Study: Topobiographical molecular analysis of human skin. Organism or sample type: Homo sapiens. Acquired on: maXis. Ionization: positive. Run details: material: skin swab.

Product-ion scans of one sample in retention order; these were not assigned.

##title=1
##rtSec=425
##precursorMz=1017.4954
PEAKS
[105.031,89]
[111.043,60]
[123.047,63]
[177.091,109]
[401.218,89]
[545.235,101]
[641.310,86]
[1013.558,69]
[1015.490,211]
[1017.500,999]
END

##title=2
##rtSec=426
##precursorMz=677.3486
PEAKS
[217.135,92]
[239.091,90]
[265.082,90]
[337.104,409]
[338.108,257]
[365.136,999]
[366.136,135]
[557.401,164]
[598.460,97]
[677.350,605]
END

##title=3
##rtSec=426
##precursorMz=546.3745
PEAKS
[273.165,359]
[527.360,244]
[534.880,514]
[535.381,459]
[537.359,344]
[537.858,240]
[543.397,932]
[543.898,999]
[544.398,255]
[546.374,873]
END

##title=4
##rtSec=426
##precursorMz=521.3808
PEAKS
[133.084,101]
[285.281,55]
[371.778,59]
[417.241,53]
[512.869,515]
[513.369,388]
[513.874,93]
[515.349,162]
[515.850,76]
[521.384,999]
END

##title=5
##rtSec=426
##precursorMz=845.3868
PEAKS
[177.089,83]
[178.094,58]
[723.348,47]
[746.563,80]
[747.570,65]
[751.515,120]
[752.514,47]
[841.437,80]
[842.437,54]
[845.390,999]
END

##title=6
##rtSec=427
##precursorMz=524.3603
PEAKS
[512.870,520]
[513.375,307]
[515.346,353]
[515.848,279]
[521.214,438]
[521.384,999]
[521.886,576]
[522.217,206]
[522.382,395]
[524.360,466]
END

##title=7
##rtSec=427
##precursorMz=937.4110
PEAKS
[121.028,111]
[177.089,172]
[193.081,207]
[255.159,90]
[746.360,87]
[839.570,227]
[840.573,146]
[934.468,87]
[935.559,117]
[937.415,999]
END

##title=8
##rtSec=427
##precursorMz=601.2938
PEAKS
[145.102,20]
[177.090,46]
[178.091,25]
[275.181,20]
[365.134,56]
[365.323,23]
[382.199,20]
[552.380,28]
[599.388,23]
[601.297,999]
END

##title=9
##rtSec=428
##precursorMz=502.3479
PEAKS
[177.089,516]
[490.857,999]
[491.357,606]
[493.336,739]
[493.833,254]
[494.335,204]
[499.367,700]
[499.870,837]
[500.374,363]
[502.346,645]
END

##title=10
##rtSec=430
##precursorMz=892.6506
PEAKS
[133.089,28]
[273.167,25]
[285.276,18]
[329.302,20]
[624.212,18]
[875.636,73]
[876.630,20]
[889.454,103]
[890.453,45]
[892.658,999]
END

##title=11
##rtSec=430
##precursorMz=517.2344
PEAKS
[105.033,124]
[123.042,82]
[129.054,110]
[141.113,101]
[177.090,408]
[201.113,96]
[273.169,122]
[448.233,96]
[457.175,83]
[517.236,999]
END

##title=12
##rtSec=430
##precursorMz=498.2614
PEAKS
[105.032,160]
[177.089,999]
[201.111,394]
[273.171,211]
[328.185,99]
[377.195,99]
[401.216,197]
[402.217,104]
[473.275,74]
[496.389,141]
END

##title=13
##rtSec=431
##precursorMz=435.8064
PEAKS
[136.999,200]
[251.045,411]
[294.181,313]
[329.187,479]
[424.820,569]
[425.317,554]
[427.296,999]
[427.795,663]
[433.325,260]
[435.803,415]
END

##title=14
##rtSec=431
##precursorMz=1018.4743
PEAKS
[177.090,999]
[201.112,622]
[441.211,628]
[545.229,639]
[599.283,393]
[641.309,393]
[695.359,344]
[745.340,491]
[799.390,404]
[895.467,470]
END

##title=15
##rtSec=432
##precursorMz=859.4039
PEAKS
[105.032,21]
[115.075,43]
[177.090,83]
[178.092,18]
[315.178,19]
[483.214,23]
[545.235,19]
[855.456,46]
[856.464,30]
[859.408,999]
END

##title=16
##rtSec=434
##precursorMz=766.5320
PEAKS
[177.089,37]
[251.044,172]
[377.185,96]
[377.219,33]
[393.295,28]
[449.298,30]
[762.588,120]
[763.588,46]
[764.582,29]
[766.536,999]
END

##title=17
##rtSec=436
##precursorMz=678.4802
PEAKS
[159.117,26]
[178.094,28]
[337.105,115]
[338.108,35]
[365.135,218]
[366.141,62]
[657.500,52]
[674.529,57]
[675.530,52]
[678.483,999]
END

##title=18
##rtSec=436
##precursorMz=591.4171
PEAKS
[105.034,167]
[107.050,108]
[157.100,141]
[177.092,265]
[310.315,124]
[411.360,999]
[412.360,291]
[429.371,210]
[589.356,115]
[589.418,115]
END

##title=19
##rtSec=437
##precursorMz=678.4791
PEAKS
[251.042,101]
[325.224,94]
[325.722,173]
[337.103,146]
[348.230,90]
[365.135,527]
[366.144,278]
[657.514,90]
[675.533,156]
[678.484,999]
END

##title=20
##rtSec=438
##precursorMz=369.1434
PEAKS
[105.032,256]
[123.043,40]
[177.092,256]
[178.092,46]
[185.012,54]
[239.058,81]
[257.065,159]
[275.080,118]
[361.092,65]
[369.145,999]
END

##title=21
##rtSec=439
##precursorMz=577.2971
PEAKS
[111.042,290]
[177.090,561]
[201.112,240]
[273.167,588]
[341.267,999]
[342.271,288]
[401.213,497]
[541.374,557]
[559.382,570]
[577.301,844]
END

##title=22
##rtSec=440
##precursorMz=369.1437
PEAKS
[105.033,281]
[123.043,76]
[125.093,64]
[177.091,148]
[203.019,73]
[273.276,57]
[275.072,59]
[293.287,78]
[367.138,167]
[369.144,999]
END

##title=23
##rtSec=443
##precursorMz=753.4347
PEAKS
[105.033,42]
[163.073,94]
[251.045,95]
[343.153,52]
[347.314,180]
[348.314,52]
[365.135,999]
[366.137,287]
[367.140,45]
[753.437,482]
END

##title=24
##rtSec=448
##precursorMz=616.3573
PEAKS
[105.033,177]
[177.089,385]
[178.091,59]
[265.081,70]
[377.195,999]
[378.197,194]
[379.198,55]
[405.241,54]
[477.296,56]
[599.332,128]
END

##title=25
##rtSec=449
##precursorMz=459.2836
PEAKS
[145.121,501]
[146.125,90]
[175.013,257]
[201.029,72]
[319.130,999]
[320.131,143]
[414.195,77]
[415.188,65]
[416.195,89]
[459.288,326]
END

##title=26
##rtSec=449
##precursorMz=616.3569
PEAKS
[105.033,162]
[111.043,59]
[177.090,354]
[178.095,78]
[265.082,57]
[377.195,999]
[378.198,260]
[405.239,64]
[477.297,76]
[599.331,142]
END

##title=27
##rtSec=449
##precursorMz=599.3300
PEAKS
[105.033,140]
[111.043,85]
[177.090,426]
[201.110,76]
[273.169,62]
[328.187,73]
[377.195,999]
[378.198,285]
[401.221,67]
[596.382,70]
END

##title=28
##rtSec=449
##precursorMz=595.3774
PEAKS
[105.033,289]
[111.043,149]
[177.090,659]
[201.111,202]
[273.170,150]
[328.186,125]
[377.195,999]
[401.213,118]
[473.271,100]
[595.379,637]
END

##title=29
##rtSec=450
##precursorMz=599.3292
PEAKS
[105.033,202]
[111.044,130]
[177.090,515]
[178.093,71]
[201.111,120]
[273.170,78]
[328.187,93]
[377.194,999]
[378.197,231]
[401.215,135]
END

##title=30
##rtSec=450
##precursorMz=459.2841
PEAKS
[145.121,382]
[146.126,61]
[175.013,137]
[263.068,92]
[319.130,999]
[320.133,88]
[415.190,101]
[416.192,59]
[457.351,84]
[459.286,200]
END

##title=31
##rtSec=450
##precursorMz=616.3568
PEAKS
[105.032,165]
[111.043,66]
[123.043,70]
[177.089,428]
[201.110,49]
[377.195,999]
[378.198,231]
[405.239,63]
[477.296,59]
[599.333,141]
END

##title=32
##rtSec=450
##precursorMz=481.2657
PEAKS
[94.064,51]
[217.012,37]
[236.122,37]
[252.054,80]
[321.136,32]
[341.111,156]
[436.379,39]
[466.390,131]
[467.394,48]
[481.268,999]
END

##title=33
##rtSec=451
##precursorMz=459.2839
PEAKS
[145.121,544]
[175.014,141]
[201.027,36]
[263.069,71]
[315.177,35]
[319.130,999]
[320.133,98]
[457.305,44]
[457.351,46]
[459.286,445]
END

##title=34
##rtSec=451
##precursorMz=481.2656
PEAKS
[111.044,26]
[138.090,27]
[185.112,25]
[234.114,22]
[251.050,31]
[307.976,24]
[341.111,114]
[436.363,26]
[466.386,92]
[481.267,999]
END

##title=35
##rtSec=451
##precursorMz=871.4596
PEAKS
[185.113,101]
[196.995,46]
[341.112,428]
[342.115,88]
[481.268,999]
[482.271,277]
[483.273,44]
END

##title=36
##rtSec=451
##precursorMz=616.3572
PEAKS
[105.033,146]
[111.042,73]
[137.035,50]
[177.090,258]
[265.082,47]
[377.194,999]
[378.198,192]
[405.239,102]
[599.333,115]
[600.335,70]
END

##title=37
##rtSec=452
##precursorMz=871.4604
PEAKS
[185.114,82]
[341.111,330]
[342.114,73]
[481.268,999]
[482.271,251]
[483.274,35]
END

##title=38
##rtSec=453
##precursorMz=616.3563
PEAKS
[105.031,232]
[111.043,96]
[137.037,51]
[177.090,368]
[377.195,999]
[378.200,233]
[405.242,127]
[459.177,56]
[477.295,92]
[599.331,98]
END

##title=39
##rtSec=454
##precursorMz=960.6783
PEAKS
[109.102,87]
[309.240,57]
[309.278,594]
[310.282,198]
[337.150,55]
[481.270,71]
[482.271,77]
[501.387,65]
[957.981,87]
[960.682,999]
END

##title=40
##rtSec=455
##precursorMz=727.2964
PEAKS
[337.104,999]
[338.106,274]
[339.107,46]
[339.283,33]
END

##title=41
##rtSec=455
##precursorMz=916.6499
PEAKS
[251.045,230]
[309.277,720]
[310.279,177]
[321.931,172]
[385.117,222]
[453.951,270]
[565.959,361]
[677.979,333]
[789.989,572]
[916.654,999]
END

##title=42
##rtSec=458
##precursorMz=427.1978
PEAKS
[163.056,26]
[273.027,699]
[274.033,77]
[291.041,75]
[425.324,30]
[427.199,999]
END

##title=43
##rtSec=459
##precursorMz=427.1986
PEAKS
[241.180,55]
[252.126,61]
[253.130,63]
[273.114,999]
[274.116,219]
[291.130,42]
[299.368,38]
[307.357,50]
[411.490,60]
[425.486,62]
END

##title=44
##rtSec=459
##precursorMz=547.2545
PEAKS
[112.122,592]
[133.107,250]
[141.157,990]
[145.168,403]
[225.146,622]
[265.164,219]
[527.539,999]
[528.541,500]
[544.468,368]
[544.557,245]
END

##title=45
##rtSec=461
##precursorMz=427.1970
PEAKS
[119.162,176]
[129.139,169]
[136.115,176]
[169.209,155]
[222.249,218]
[223.258,148]
[253.209,176]
[273.198,999]
[279.299,148]
[372.346,176]
END

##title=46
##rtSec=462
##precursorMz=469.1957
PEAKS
[105.099,274]
[177.202,443]
[275.250,149]
[361.325,115]
[379.343,180]
[427.469,874]
[428.474,174]
[449.665,999]
[450.668,415]
[466.703,525]
END

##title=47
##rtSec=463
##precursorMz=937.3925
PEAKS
[105.100,483]
[124.126,403]
[177.201,999]
[178.204,628]
[291.260,419]
[377.428,612]
[495.652,483]
[539.835,419]
[565.705,387]
[710.323,435]
END

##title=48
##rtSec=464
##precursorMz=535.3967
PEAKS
[133.130,848]
[161.027,283]
[417.374,518]
[471.348,292]
[525.467,311]
[527.051,745]
[527.555,999]
[529.529,396]
[530.034,405]
[533.523,330]
END

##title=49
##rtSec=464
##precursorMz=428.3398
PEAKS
[141.170,100]
[222.184,203]
[240.204,85]
[273.114,999]
[274.118,268]
[291.129,110]
[307.359,90]
[308.359,108]
[426.483,95]
[428.338,418]
END

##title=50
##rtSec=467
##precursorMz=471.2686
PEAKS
[133.085,145]
[188.103,81]
[210.115,73]
[221.136,83]
[340.207,114]
[340.708,69]
[351.200,100]
[427.199,93]
[428.204,66]
[471.269,999]
END

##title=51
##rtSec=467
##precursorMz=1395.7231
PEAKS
[177.090,669]
[183.100,243]
[201.111,937]
[202.114,248]
[255.158,647]
[273.168,563]
[377.192,999]
[401.216,734]
[601.317,394]
[1395.731,464]
END

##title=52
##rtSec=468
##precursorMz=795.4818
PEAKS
[111.044,38]
[129.053,22]
[455.223,22]
[495.293,32]
[509.300,22]
[669.342,32]
[709.413,57]
[791.536,25]
[793.532,23]
[795.485,999]
END

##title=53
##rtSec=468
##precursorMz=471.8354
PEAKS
[133.083,479]
[175.016,594]
[435.382,776]
[453.397,512]
[455.371,545]
[460.844,669]
[461.349,652]
[463.320,991]
[463.821,851]
[471.839,999]
END

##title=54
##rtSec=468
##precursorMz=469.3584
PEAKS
[177.090,999]
[178.093,190]
[295.227,202]
[427.199,313]
[435.387,316]
[449.290,240]
[450.292,285]
[460.845,234]
[463.327,281]
[469.361,291]
END

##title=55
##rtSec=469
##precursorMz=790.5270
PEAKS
[129.055,325]
[215.126,394]
[341.267,530]
[415.234,513]
[429.243,333]
[629.350,361]
[701.447,344]
[773.501,458]
[774.503,322]
[790.531,999]
END

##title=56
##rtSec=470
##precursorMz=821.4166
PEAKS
[105.033,47]
[111.043,34]
[177.089,112]
[423.196,34]
[578.301,42]
[599.281,193]
[600.287,64]
[617.291,159]
[618.297,68]
[821.422,999]
END

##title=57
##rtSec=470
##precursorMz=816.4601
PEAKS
[105.032,269]
[111.043,165]
[177.090,632]
[377.194,160]
[577.299,999]
[578.301,358]
[599.281,179]
[617.292,187]
[799.438,297]
[800.442,150]
END

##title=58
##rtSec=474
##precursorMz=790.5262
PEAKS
[101.059,219]
[111.042,380]
[129.054,254]
[215.126,165]
[341.267,168]
[415.230,168]
[429.249,289]
[755.492,216]
[773.504,484]
[790.528,999]
END

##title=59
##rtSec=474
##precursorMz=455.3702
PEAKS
[133.087,153]
[151.097,227]
[323.257,283]
[361.329,999]
[378.355,88]
[413.384,65]
[440.212,72]
[441.350,92]
[453.326,92]
[455.370,215]
END

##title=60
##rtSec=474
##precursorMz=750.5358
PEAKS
[385.235,999]
[386.236,398]
[387.240,105]
[750.538,189]
END
